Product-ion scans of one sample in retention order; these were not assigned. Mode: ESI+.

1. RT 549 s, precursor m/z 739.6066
INTENSE, above 50% of base peak	381.298,599.503
MODERATE, 15-50%	184.072,306.277,382.300,600.506
FAINT, below 15%	95.084,123.114,263.238,307.280,337.273,597.488,601.510,602.518

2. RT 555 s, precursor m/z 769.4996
INTENSE, above 50% of base peak	184.072
MODERATE, 15-50%	195.002
FAINT, below 15%	146.980,185.074,489.242,575.502,576.502,597.485,598.489,599.497,601.523,721.478,758.567,759.583

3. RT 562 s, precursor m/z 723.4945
INTENSE, above 50% of base peak	148.997,597.486,723.497
MODERATE, 15-50%	575.504,598.489,599.504,600.505
FAINT, below 15%	167.006,183.041,263.236,467.255,576.509,577.512,601.517

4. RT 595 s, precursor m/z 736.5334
INTENSE, above 50% of base peak	736.534
FAINT, below 15%	184.074,482.311,554.517,597.487,599.504,601.523

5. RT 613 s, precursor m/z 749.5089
INTENSE, above 50% of base peak	148.997,575.503,749.510
MODERATE, 15-50%	576.505,601.519,620.474,621.484,623.502,624.505,746.480,747.492
FAINT, below 15%	263.237,602.518,622.492

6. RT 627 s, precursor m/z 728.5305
INTENSE, above 50% of base peak	601.518
MODERATE, 15-50%	148.997,599.499,602.524
FAINT, below 15%	121.101,183.042,263.236,265.251,337.273,339.289,577.508,600.507,603.529,725.502

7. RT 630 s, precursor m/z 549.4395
INTENSE, above 50% of base peak	549.439
FAINT, below 15%	160.076

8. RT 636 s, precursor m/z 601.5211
INTENSE, above 50% of base peak	601.523
MODERATE, 15-50%	599.504
FAINT, below 15%	81.067,95.085,96.086,109.102,121.102,135.119,149.131,160.074,263.232,265.251,582.517

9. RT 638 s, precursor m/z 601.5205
INTENSE, above 50% of base peak	601.523
FAINT, below 15%	95.086,121.102,133.098,137.129,149.133,165.092,263.236,265.249,599.507

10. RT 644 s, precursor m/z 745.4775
INTENSE, above 50% of base peak	148.997,575.503,601.517,623.500,745.480
MODERATE, 15-50%	184.073,576.508,599.500,602.524,621.486
FAINT, below 15%	167.008,467.248,619.469,624.506

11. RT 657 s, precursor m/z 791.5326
INTENSE, above 50% of base peak	791.529
FAINT, below 15%	195.004,337.272,511.291,535.287,575.496,601.516,602.523,603.531,619.533,789.558

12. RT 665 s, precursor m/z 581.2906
INTENSE, above 50% of base peak	452.362
MODERATE, 15-50%	453.368
FAINT, below 15%	159.089,186.062,188.070,205.097,283.260,298.312,311.292,312.291,454.367,578.661

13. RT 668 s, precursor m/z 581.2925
INTENSE, above 50% of base peak	452.363
MODERATE, 15-50%	453.366
FAINT, below 15%	186.065,188.070,204.073,298.309,310.311,311.294,454.371

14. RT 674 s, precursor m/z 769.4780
INTENSE, above 50% of base peak	769.478
MODERATE, 15-50%	489.237
FAINT, below 15%	170.977,195.000,325.211,467.251,468.255,490.239,599.504,600.509,601.523,604.540,767.487

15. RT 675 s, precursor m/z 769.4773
INTENSE, above 50% of base peak	769.478
MODERATE, 15-50%	325.213
FAINT, below 15%	170.978,195.005,337.271,467.251,468.255,489.232,490.242,597.497,599.503,601.513,602.519,604.522

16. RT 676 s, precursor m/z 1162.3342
INTENSE, above 50% of base peak	1162.334
MODERATE, 15-50%	309.280
FAINT, below 15%	265.248,310.281,569.398,1159.845

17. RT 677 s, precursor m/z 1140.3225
INTENSE, above 50% of base peak	1140.320
MODERATE, 15-50%	309.281
FAINT, below 15%	265.252,310.284,1137.827,1138.360

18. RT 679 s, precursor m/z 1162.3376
INTENSE, above 50% of base peak	1162.332
MODERATE, 15-50%	309.278
FAINT, below 15%	247.242,265.251,310.276,569.394,657.451,1159.362,1159.851,1160.374

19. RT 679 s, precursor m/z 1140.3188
INTENSE, above 50% of base peak	1140.318
MODERATE, 15-50%	309.279
FAINT, below 15%	265.254,310.281,569.403,1137.344,1137.836

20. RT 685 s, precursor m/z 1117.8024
INTENSE, above 50% of base peak	309.279,1117.802
FAINT, below 15%	265.255,310.278,1114.298,1114.813,1115.308

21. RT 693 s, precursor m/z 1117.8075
INTENSE, above 50% of base peak	1117.802
MODERATE, 15-50%	309.278
FAINT, below 15%	265.256,310.280,1114.296,1114.801,1115.318,1115.821

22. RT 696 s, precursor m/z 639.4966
INTENSE, above 50% of base peak	639.495
FAINT, below 15%	337.273

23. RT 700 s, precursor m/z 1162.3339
INTENSE, above 50% of base peak	1162.333
MODERATE, 15-50%	309.278
FAINT, below 15%	247.241,265.250,266.256,310.282,311.286,569.396,701.493,1159.339,1159.853,1160.361

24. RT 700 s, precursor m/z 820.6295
INTENSE, above 50% of base peak	820.629
FAINT, below 15%	124.086,148.998,482.301,575.497

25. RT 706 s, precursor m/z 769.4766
INTENSE, above 50% of base peak	769.476
MODERATE, 15-50%	489.235
FAINT, below 15%	110.072,170.979,211.014,325.212,326.217,433.205,467.251,468.253,469.276,490.243,601.491,767.464

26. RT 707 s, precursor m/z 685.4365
INTENSE, above 50% of base peak	685.437

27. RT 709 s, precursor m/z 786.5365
INTENSE, above 50% of base peak	124.086,125.082
MODERATE, 15-50%	184.070,599.501
FAINT, below 15%	123.090,187.036,339.161,341.160,495.267,551.328,600.506,601.518,607.393,663.448

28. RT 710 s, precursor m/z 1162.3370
INTENSE, above 50% of base peak	1162.333
MODERATE, 15-50%	309.279
FAINT, below 15%	310.280,311.290,353.306,1159.857,1160.370

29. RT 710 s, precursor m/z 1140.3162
INTENSE, above 50% of base peak	1140.319
MODERATE, 15-50%	309.278
FAINT, below 15%	310.282,1137.350,1138.339

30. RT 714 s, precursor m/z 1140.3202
INTENSE, above 50% of base peak	1140.318
MODERATE, 15-50%	309.279
FAINT, below 15%	247.244,265.253,310.279,311.292,1137.349,1137.855

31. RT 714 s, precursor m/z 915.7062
INTENSE, above 50% of base peak	915.709
MODERATE, 15-50%	745.473,747.496
FAINT, below 15%	148.997,319.224,597.489,621.484,622.489,635.462,637.480,743.461,746.481,748.504,749.515

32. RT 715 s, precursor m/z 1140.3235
INTENSE, above 50% of base peak	1140.319
MODERATE, 15-50%	309.278
FAINT, below 15%	265.249,310.281,481.351,1137.340,1137.840,1138.313

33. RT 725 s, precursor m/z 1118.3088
INTENSE, above 50% of base peak	1118.306
MODERATE, 15-50%	309.279
FAINT, below 15%	265.257,310.283,1114.323,1114.806,1115.321,1115.818,1116.799

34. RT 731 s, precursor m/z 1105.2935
INTENSE, above 50% of base peak	1105.297
MODERATE, 15-50%	309.277
FAINT, below 15%	283.261

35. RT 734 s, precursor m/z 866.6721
INTENSE, above 50% of base peak	866.670
FAINT, below 15%	743.463

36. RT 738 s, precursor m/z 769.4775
INTENSE, above 50% of base peak	769.477
MODERATE, 15-50%	325.211,489.238
FAINT, below 15%	170.978,326.208,327.228,433.213,467.252,490.241,491.244

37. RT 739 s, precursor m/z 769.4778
INTENSE, above 50% of base peak	769.479
FAINT, below 15%	170.979,194.999,325.210,326.212,327.220,467.252,468.254,469.267,489.236,490.237,491.246,633.531,767.463

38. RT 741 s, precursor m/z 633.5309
INTENSE, above 50% of base peak	633.535
FAINT, below 15%	633.460

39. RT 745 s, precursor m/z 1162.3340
INTENSE, above 50% of base peak	1162.333
FAINT, below 15%	265.250,309.278,310.277,1118.804,1159.349,1159.856,1160.354

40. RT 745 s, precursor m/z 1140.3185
INTENSE, above 50% of base peak	1140.320
FAINT, below 15%	309.280,310.282,1137.331,1137.833

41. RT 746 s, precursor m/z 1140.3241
INTENSE, above 50% of base peak	1140.320
MODERATE, 15-50%	309.278
FAINT, below 15%	265.251,310.278,1138.337

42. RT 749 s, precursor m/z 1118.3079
INTENSE, above 50% of base peak	1118.305
MODERATE, 15-50%	309.278
FAINT, below 15%	247.243,265.253,310.282,1114.304,1114.815,1115.314,1115.815

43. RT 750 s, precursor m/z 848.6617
INTENSE, above 50% of base peak	848.660
FAINT, below 15%	467.255

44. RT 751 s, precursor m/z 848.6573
INTENSE, above 50% of base peak	848.660
FAINT, below 15%	467.256

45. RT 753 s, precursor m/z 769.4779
INTENSE, above 50% of base peak	769.475
MODERATE, 15-50%	325.212
FAINT, below 15%	170.979,326.217,327.221,467.256,489.234,490.234,617.511,767.464

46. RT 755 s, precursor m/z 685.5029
INTENSE, above 50% of base peak	617.513
MODERATE, 15-50%	618.515
FAINT, below 15%	90.973,619.520,683.531

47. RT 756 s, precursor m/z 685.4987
INTENSE, above 50% of base peak	617.513
MODERATE, 15-50%	618.516
FAINT, below 15%	90.977,619.519,683.529

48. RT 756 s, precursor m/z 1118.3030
INTENSE, above 50% of base peak	1118.306
FAINT, below 15%	265.254,309.278,310.290,1114.302,1114.802,1115.316,1115.825

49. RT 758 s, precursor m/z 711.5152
INTENSE, above 50% of base peak	643.528,644.532
MODERATE, 15-50%	645.529
FAINT, below 15%	90.976,134.979,597.483,598.487,709.481

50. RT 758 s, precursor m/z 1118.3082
INTENSE, above 50% of base peak	1118.305
MODERATE, 15-50%	309.278
FAINT, below 15%	310.282,1114.312,1114.809,1115.305,1115.830,1116.329

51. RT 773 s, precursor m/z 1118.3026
INTENSE, above 50% of base peak	1118.306
FAINT, below 15%	265.250,309.278,310.282,1114.306,1114.809,1115.297,1115.819,1116.338

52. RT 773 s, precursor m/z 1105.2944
INTENSE, above 50% of base peak	1105.297
FAINT, below 15%	309.275

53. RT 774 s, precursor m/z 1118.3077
INTENSE, above 50% of base peak	1118.306
MODERATE, 15-50%	309.278
FAINT, below 15%	265.253,310.280,1114.293,1114.812,1115.311,1115.773,1115.814,1116.320

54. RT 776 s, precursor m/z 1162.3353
INTENSE, above 50% of base peak	1162.334
FAINT, below 15%	265.253,309.278,310.282,311.286,525.381,1159.352,1159.855,1160.368

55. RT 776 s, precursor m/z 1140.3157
INTENSE, above 50% of base peak	1140.320
FAINT, below 15%	309.275,1137.857,1138.313

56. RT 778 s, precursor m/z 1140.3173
INTENSE, above 50% of base peak	1140.320
MODERATE, 15-50%	309.278
FAINT, below 15%	310.283,1137.342

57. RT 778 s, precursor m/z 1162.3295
INTENSE, above 50% of base peak	1162.333
FAINT, below 15%	265.251,309.279,310.282,1159.827,1159.887,1160.308

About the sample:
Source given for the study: food metagenome
Mass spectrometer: maXis
Study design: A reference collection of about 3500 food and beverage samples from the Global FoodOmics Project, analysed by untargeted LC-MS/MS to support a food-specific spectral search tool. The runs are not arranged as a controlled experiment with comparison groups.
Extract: ethanol
Material: food and beverage
Method: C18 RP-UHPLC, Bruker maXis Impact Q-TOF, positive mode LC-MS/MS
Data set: Global Foodomics dataset 3500
Repository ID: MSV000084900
